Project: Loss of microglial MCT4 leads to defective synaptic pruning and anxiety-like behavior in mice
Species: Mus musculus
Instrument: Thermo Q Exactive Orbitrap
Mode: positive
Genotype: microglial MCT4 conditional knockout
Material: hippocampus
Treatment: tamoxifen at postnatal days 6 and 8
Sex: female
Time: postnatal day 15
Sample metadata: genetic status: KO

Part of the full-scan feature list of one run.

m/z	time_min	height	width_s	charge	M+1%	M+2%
94.546	4.66	3.3e4	5	-	-	-
163.940	4.67	4.5e4	32	-	-	-
183.985	4.68	1.0e5	7	-	-	-
185.154	4.68	3.8e4	25	-	-	-
111.023	4.68	3.3e4	3	-	-	-
122.097	4.68	3.3e4	9	-	-	-
141.965	4.68	4.6e4	5	-	-	-
98.071	4.68	3.3e4	5	-	-	-
225.131	4.68	2.6e4	2	-	-	-
151.983	4.68	2.5e4	4	-	-	-
116.107	4.69	2.8e4	6	-	-	-
170.981	4.69	2.7e4	3	-	-	-
111.055	4.69	4.0e4	15	-	-	-
97.534	4.69	3.1e4	4	-	-	-
111.044	4.69	2.6e4	3	-	-	-
119.037	4.70	3.1e4	4	-	-	-
113.007	4.71	2.7e4	5	-	-	-
237.955	4.71	2.3e4	2	-	-	-
118.050	4.71	2.2e4	3	-	-	-
182.977	4.72	7.3e4	8	-	-	-
110.016	4.72	7.0e4	17	-	-	-
154.486	4.72	4.1e4	6	-	-	-
141.953	4.72	5.0e4	32	-	-	-
182.996	4.72	3.9e4	24	-	-	-
154.999	4.72	3.6e4	2	-	-	-
326.920	4.72	3.5e4	4	-	-	-
199.001	4.72	2.7e4	5	-	-	-
113.036	4.73	3.0e4	5	-	-	-
143.963	4.73	2.8e4	4	-	-	-
69.070	4.73	2.5e4	3	-	-	-
141.965	4.73	4.5e4	2	-	-	-
131.980	4.73	3.9e4	4	-	-	-
103.956	4.73	3.4e4	6	-	-	-
98.961	4.73	2.8e4	7	-	-	-
138.991	4.73	2.6e4	2	-	-	-
124.051	4.73	2.4e4	3	-	-	-
273.955	4.74	3.5e4	9	-	-	-
87.092	4.74	3.3e4	4	-	-	-
159.976	4.74	2.9e4	2	-	-	-
272.919	4.74	2.6e4	3	-	-	-
154.984	4.75	6.4e4	5	-	-	-
98.060	4.75	3.5e4	36	-	-	-
315.880	4.75	3.3e4	6	-	-	-
163.965	4.75	3.1e4	5	-	-	-
232.961	4.75	3.0e4	4	-	-	-
290.913	4.75	2.8e4	1	-	-	-
126.028	4.75	2.8e4	5	-	-	-
74.975	4.75	2.5e4	4	-	-	-
149.953	4.75	2.4e4	3	-	-	-
90.009	4.75	1.1e5	9	-	-	-
83.517	4.75	5.2e4	8	-	-	-
201.991	4.75	4.3e4	16	-	-	-
112.520	4.75	4.2e4	10	-	-	-
227.128	4.75	4.0e4	9	-	-	-
150.996	4.75	3.2e4	4	-	-	-
158.012	4.75	2.9e4	5	-	-	-
143.011	4.75	2.8e4	2	-	-	-
226.016	4.75	2.8e4	3	-	-	-
77.001	4.75	2.6e4	5	-	-	-
183.982	4.76	3.6e4	7	-	-	-
124.087	4.76	3.1e4	8	-	-	-
197.117	4.76	2.9e4	10	-	-	-
288.891	4.76	2.8e4	5	-	-	-
111.024	4.76	3.6e4	9	-	-	-
138.055	4.76	3.4e4	2	-	-	-
83.063	4.77	4.2e4	5	-	-	-
187.134	4.77	3.2e4	3	-	-	-
197.154	4.77	3.1e4	4	-	-	-
110.025	4.77	2.7e4	4	-	-	-
211.968	4.77	2.7e4	10	-	-	-
182.977	4.78	8.2e4	5	-	-	-
154.984	4.78	7.2e4	8	-	-	-
231.971	4.78	4.3e4	9	-	-	-
350.892	4.78	3.4e4	4	-	-	-
109.515	4.78	3.2e4	4	-	-	-
116.107	4.78	3.0e4	3	-	-	-
272.919	4.78	2.6e4	2	-	-	-
123.044	4.78	2.5e4	4	-	-	-
130.050	4.78	2.4e4	3	-	-	-
113.960	4.79	1.1e5	22	-	-	-
90.523	4.79	6.6e4	3	-	-	-
91.505	4.79	3.9e4	7	-	-	-
98.995	4.79	2.8e4	3	-	-	-
155.000	4.79	2.7e4	3	-	-	-
110.016	4.79	6.5e4	9	-	-	-
94.521	4.79	2.8e4	3	-	-	-
183.986	4.80	6.9e4	3	-	-	-
124.039	4.80	6.0e4	9	-	-	-
105.520	4.80	4.0e4	29	-	-	-
130.534	4.80	3.3e4	10	-	-	-
98.517	4.80	2.7e4	3	-	-	-
154.985	4.82	7.6e4	6	-	-	-
165.091	4.82	3.1e4	9	-	-	-
118.050	4.82	2.9e4	4	-	-	-
144.066	4.82	2.9e4	2	-	-	-
158.081	4.82	2.4e4	4	-	-	-
111.044	4.82	2.4e4	2	-	-	-
179.991	4.82	3.0e4	13	-	-	-
173.030	4.82	2.8e4	5	-	-	-
133.927	4.82	2.7e4	8	-	-	-
141.965	4.83	4.7e4	3	-	-	-
350.058	4.83	2.6e4	3	-	-	-
223.169	4.83	2.5e4	3	-	-	-
131.980	4.83	4.3e4	4	-	-	-
127.972	4.83	2.8e4	6	-	-	-
89.008	4.84	3.8e4	5	-	-	-
242.873	4.84	3.1e4	3	-	-	-
212.001	4.84	3.1e4	6	-	-	-
125.082	4.84	2.7e4	2	-	-	-
353.835	4.84	2.6e4	3	-	-	-
113.960	4.84	9.8e4	7	-	-	-
212.946	4.84	4.2e4	8	-	-	-
94.546	4.84	3.8e4	10	-	-	-
237.908	4.84	2.4e4	5	-	-	-
110.016	4.85	7.1e4	9	-	-	-
112.510	4.85	3.5e4	3	-	-	-
209.154	4.85	3.2e4	10	-	-	-
100.030	4.85	3.1e4	6	-	-	-
87.055	4.85	3.1e4	7	-	-	-
160.966	4.85	3.0e4	8	-	-	-
163.965	4.85	2.8e4	5	-	-	-
113.960	4.86	9.4e4	6	-	-	-
214.988	4.86	2.2e4	3	-	-	-
131.969	4.86	4.4e4	16	-	-	-
141.965	4.86	4.2e4	4	-	-	-
131.980	4.86	3.7e4	7	-	-	-
165.091	4.86	2.9e4	4	-	-	-
131.970	4.87	3.6e4	2	-	-	-
264.873	4.87	3.2e4	14	-	-	-
90.020	4.87	2.8e4	4	-	-	-
118.050	4.87	2.3e4	2	-	-	-
90.009	4.87	1.1e5	7	-	-	-
195.122	4.87	3.3e4	6	-	-	-
273.955	4.87	3.1e4	7	-	-	-
404.816	4.87	2.9e4	5	-	-	-
201.973	4.87	2.9e4	2	-	-	-
143.963	4.87	2.7e4	8	-	-	-
113.036	4.87	2.7e4	3	-	-	-
83.086	4.87	2.4e4	3	-	-	-
153.033	4.88	2.9e4	5	-	-	-
226.016	4.89	3.1e4	10	-	-	-
142.991	4.89	2.8e4	6	-	-	-
142.978	4.89	3.8e4	20	-	-	-
170.981	4.89	3.6e4	4	-	-	-
154.997	4.90	7.0e4	2	-	-	-
91.505	4.90	4.0e4	7	-	-	-
67.510	4.90	2.5e4	6	-	-	-
142.086	4.90	2.4e4	5	-	-	-
141.965	4.91	4.3e4	4	-	-	-
97.534	4.91	2.9e4	6	-	-	-
290.887	4.91	3.5e4	2	-	-	-
98.961	4.91	3.4e4	3	-	-	-
353.834	4.91	3.4e4	5	-	-	-
225.132	4.91	3.3e4	3	-	-	-
186.987	4.91	2.8e4	2	-	-	-
137.000	4.91	2.8e4	3	-	-	-
124.051	4.91	2.3e4	2	-	-	-
154.984	4.92	8.0e4	12	-	-	-
124.039	4.92	5.1e4	2	-	-	-
87.092	4.92	4.0e4	5	-	-	-
185.154	4.92	2.7e4	2	-	-	-
145.086	4.92	2.7e4	3	-	-	-
187.134	4.93	3.5e4	4	-	-	-
90.009	4.95	1.2e5	5	-	-	-
125.964	4.95	3.1e4	4	-	-	-
89.071	4.95	2.9e4	7	-	-	-
106.963	4.95	2.7e4	5	-	-	-
154.486	4.96	3.5e4	7	-	-	-
372.882	4.97	4.1e4	7	-	-	-
103.956	4.97	3.3e4	3	-	-	-
195.100	4.98	4.1e4	7	-	-	-
315.942	4.98	3.2e4	6	-	-	-
158.013	4.98	3.1e4	2	-	-	-
